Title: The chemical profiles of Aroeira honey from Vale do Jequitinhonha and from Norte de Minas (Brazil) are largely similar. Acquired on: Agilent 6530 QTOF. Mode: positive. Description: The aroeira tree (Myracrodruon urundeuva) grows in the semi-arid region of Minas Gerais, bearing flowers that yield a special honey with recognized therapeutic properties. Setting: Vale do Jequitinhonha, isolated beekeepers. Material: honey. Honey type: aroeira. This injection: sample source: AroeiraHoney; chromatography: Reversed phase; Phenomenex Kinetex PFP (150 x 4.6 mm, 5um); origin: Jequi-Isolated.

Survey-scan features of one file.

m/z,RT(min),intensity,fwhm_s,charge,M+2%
307.100,8.30,1.0e3,3,-,-
129.057,8.30,9.4e2,4,-,-
249.123,8.31,1.4e3,5,-,-
123.081,8.31,9.8e2,17,-,-
244.942,8.32,1.9e3,36,-,-
355.187,8.32,1.6e3,3,-,-
279.160,8.32,1.5e3,5,-,-
108.081,8.32,1.5e3,20,-,-
109.100,8.32,1.2e3,5,-,-
410.136,8.33,3.8e3,4,-,-
113.001,8.33,1.1e3,3,-,-
124.039,8.33,9.9e2,8,-,-
121.029,8.34,3.0e3,56,-,-
133.065,8.34,1.3e3,11,-,-
227.082,8.34,1.3e3,5,-,-
208.107,8.34,2.6e3,5,-,-
259.081,8.34,1.2e3,5,-,-
446.797,8.34,1.1e3,18,-,-
261.043,8.34,1.0e3,11,-,-
150.113,8.35,1.8e3,37,-,-
267.072,8.35,1.5e3,5,-,-
272.186,8.35,1.2e3,7,-,-
111.044,8.36,1.2e3,20,-,-
360.107,8.36,1.2e3,17,-,-
144.100,8.36,1.1e3,6,-,-
257.125,8.36,1.1e3,4,-,-
274.108,8.37,3.4e3,3,-,-
233.135,8.37,3.3e3,7,-,-
110.068,8.37,1.0e3,4,-,-
304.132,8.38,3.0e3,5,-,-
110.071,8.38,1.8e3,16,-,-
186.149,8.38,1.3e3,11,-,-
156.077,8.38,1.2e3,4,-,-
463.169,8.38,1.1e3,6,-,-
304.129,8.39,2.4e3,5,-,-
267.120,8.39,1.8e3,6,-,-
127.037,8.39,1.4e3,4,-,-
319.127,8.39,1.3e3,8,-,-
141.959,8.39,1.2e3,41,-,-
325.272,8.40,1.1e3,16,-,-
119.086,8.40,9.9e2,20,-,-
152.109,8.41,1.1e3,5,-,-
120.046,8.41,1.1e3,13,-,-
207.032,8.42,1.3e3,11,-,-
383.151,8.42,9.5e2,4,-,-
355.187,8.43,1.9e3,4,-,-
400.151,8.43,1.3e3,5,-,-
357.098,8.43,1.1e3,7,-,-
140.957,8.43,1.0e3,13,-,-
321.124,8.44,4.0e3,4,1,-
283.175,8.44,2.6e3,5,-,-
133.086,8.44,1.1e3,7,-,-
105.035,8.44,1.3e3,7,-,-
170.999,8.45,9.9e2,5,-,-
135.044,8.46,2.2e3,4,-,-
347.084,8.46,1.2e3,12,-,-
164.928,8.46,1.1e3,3,-,-
333.147,8.46,9.6e2,8,-,-
283.062,8.47,1.3e3,4,-,-
289.126,8.47,9.7e2,8,-,-
307.108,8.47,9.4e2,6,-,-
217.105,8.48,2.0e3,19,-,-
507.266,8.48,1.4e3,6,-,-
216.120,8.48,1.2e3,10,-,-
328.122,8.49,1.8e3,5,-,-
137.059,8.49,1.6e3,6,-,-
179.070,8.49,1.2e3,17,-,-
152.981,8.49,1.2e3,13,-,-
167.035,8.49,1.1e3,7,-,-
283.067,8.49,1.1e3,4,-,-
441.298,8.49,1.0e3,14,-,-
237.088,8.50,1.2e3,4,-,-
273.184,8.50,1.7e3,16,-,-
116.070,8.50,1.3e3,4,-,-
127.036,8.50,1.2e3,5,-,-
123.081,8.50,1.0e3,6,-,-
274.111,8.50,1.0e3,5,-,-
317.113,8.51,3.4e3,7,-,-
287.111,8.51,1.9e3,6,-,-
325.119,8.52,2.8e3,4,-,-
126.968,8.52,1.6e3,8,-,-
347.086,8.52,1.2e3,9,-,-
193.929,8.52,1.0e3,3,-,-
445.796,8.53,2.6e3,52,-,-
128.048,8.53,2.2e3,4,-,-
315.152,8.53,1.4e3,4,-,-
149.060,8.53,1.3e3,6,-,-
138.965,8.53,1.1e3,9,-,-
128.050,8.54,1.7e3,6,-,-
241.094,8.54,1.3e3,5,-,-
335.104,8.54,1.2e3,7,-,-
335.165,8.54,1.0e3,15,-,-
299.161,8.54,9.5e2,6,-,-
161.061,8.55,2.2e3,13,-,-
313.179,8.55,1.5e3,4,-,-
214.086,8.55,1.1e3,4,-,-
263.138,8.55,1.5e3,5,-,-
387.158,8.55,1.4e3,5,-,-
169.077,8.55,1.4e3,4,-,-
231.114,8.55,1.2e3,5,-,-
233.140,8.55,1.1e3,5,-,-
243.942,8.55,1.0e3,25,-,-
245.096,8.56,1.5e3,6,-,-
538.151,8.56,1.1e3,8,-,-
479.164,8.57,1.6e3,4,-,-
349.097,8.57,1.4e3,4,-,-
216.980,8.57,1.0e3,12,-,-
323.156,8.59,1.3e3,5,-,-
153.139,8.59,1.3e3,14,-,-
294.990,8.59,1.1e3,4,-,-
323.196,8.59,9.7e2,11,-,-
289.121,8.60,3.5e3,4,-,-
161.106,8.60,2.1e3,3,-,-
217.106,8.60,1.5e3,17,-,-
447.136,8.60,1.2e3,4,-,-
136.112,8.60,1.1e3,14,-,-
259.115,8.60,1.1e3,9,-,-
227.080,8.61,3.9e3,4,-,-
425.142,8.61,3.6e3,4,-,-
131.070,8.61,2.9e3,4,-,-
297.031,8.61,1.3e3,11,-,-
241.091,8.61,1.1e3,5,-,-
120.906,8.61,1.0e3,11,-,-
301.004,8.61,9.8e2,5,-,-
114.067,8.61,9.6e2,19,-,-
234.149,8.61,1.6e3,19,-,-
341.020,8.61,1.2e3,4,-,-
275.050,8.62,2.9e3,13,-,-
334.110,8.62,1.2e3,8,-,-
265.025,8.62,1.2e3,21,-,-
103.054,8.62,1.1e3,5,-,-
245.100,8.63,1.5e3,13,-,-
141.003,8.63,1.4e3,20,-,-
140.955,8.63,1.1e3,17,-,-
399.129,8.63,1.1e3,18,-,-
353.121,8.64,3.4e3,4,1,-
261.131,8.64,2.5e3,26,-,-
244.098,8.64,2.1e3,5,-,-
533.219,8.64,1.7e3,4,-,-
233.136,8.64,1.2e3,5,-,-
279.159,8.64,1.2e3,13,-,-
317.113,8.65,3.2e3,7,1,-
176.073,8.65,1.2e3,4,-,-
122.059,8.65,9.4e2,10,-,-
340.169,8.66,1.3e3,4,-,-
309.124,8.66,1.3e3,24,-,-
152.903,8.66,1.2e3,4,-,-
137.060,8.66,9.8e2,6,-,-
153.136,8.66,9.7e2,5,-,-
225.110,8.66,9.7e2,3,-,-
104.108,8.66,9.8e2,11,-,-
287.106,8.67,2.1e3,10,-,-
280.145,8.67,1.9e3,4,-,-
332.131,8.67,1.7e3,4,-,-
133.064,8.67,1.2e3,9,-,-
310.130,8.67,1.0e3,10,-,-
148.075,8.67,1.0e3,5,-,-
390.182,8.68,2.1e3,4,-,-
122.054,8.68,1.2e3,7,-,-
406.137,8.68,1.1e3,4,-,-
149.098,8.68,1.0e3,7,-,-
329.172,8.69,2.3e3,9,-,-
254.094,8.69,1.9e3,3,-,-
304.128,8.69,1.3e3,5,-,-
127.038,8.69,1.1e3,9,-,-
405.167,8.69,1.1e3,4,-,-
293.148,8.70,1.4e3,6,-,-
372.170,8.70,1.4e3,9,-,-
256.108,8.70,1.2e3,3,-,-
311.140,8.70,1.0e3,12,-,-
114.056,8.70,9.6e2,4,-,-
527.184,8.71,1.0e3,4,-,-
186.149,8.71,1.2e3,36,-,-
116.931,8.72,1.6e3,9,-,-
154.976,8.72,9.7e2,6,-,-
373.183,8.73,2.3e3,5,-,-
345.145,8.73,1.9e3,6,-,-
241.095,8.73,1.2e3,3,-,-
158.060,8.74,3.9e3,4,-,-
155.154,8.74,3.4e3,12,-,-
149.060,8.74,1.4e3,7,-,-
260.067,8.74,1.0e3,4,-,-
211.087,8.75,2.5e3,5,-,-
271.108,8.76,1.9e3,5,-,-
382.148,8.76,1.6e3,32,-,-
130.029,8.76,1.0e3,10,-,-
132.102,8.77,1.5e3,14,-,-
229.068,8.77,1.3e3,11,-,-
105.034,8.77,1.9e3,6,-,-
376.101,8.77,1.7e3,6,1,-
355.070,8.77,1.0e3,3,-,-
233.138,8.77,9.7e2,12,-,-
216.977,8.77,9.6e2,10,-,-
136.112,8.78,1.5e3,11,-,-
252.123,8.78,1.3e3,5,-,-
127.073,8.79,1.2e3,16,-,-
143.032,8.79,1.1e3,5,-,-
189.022,8.79,1.0e3,4,-,-
286.067,8.80,2.8e3,5,-,-
259.111,8.80,2.0e3,4,-,-
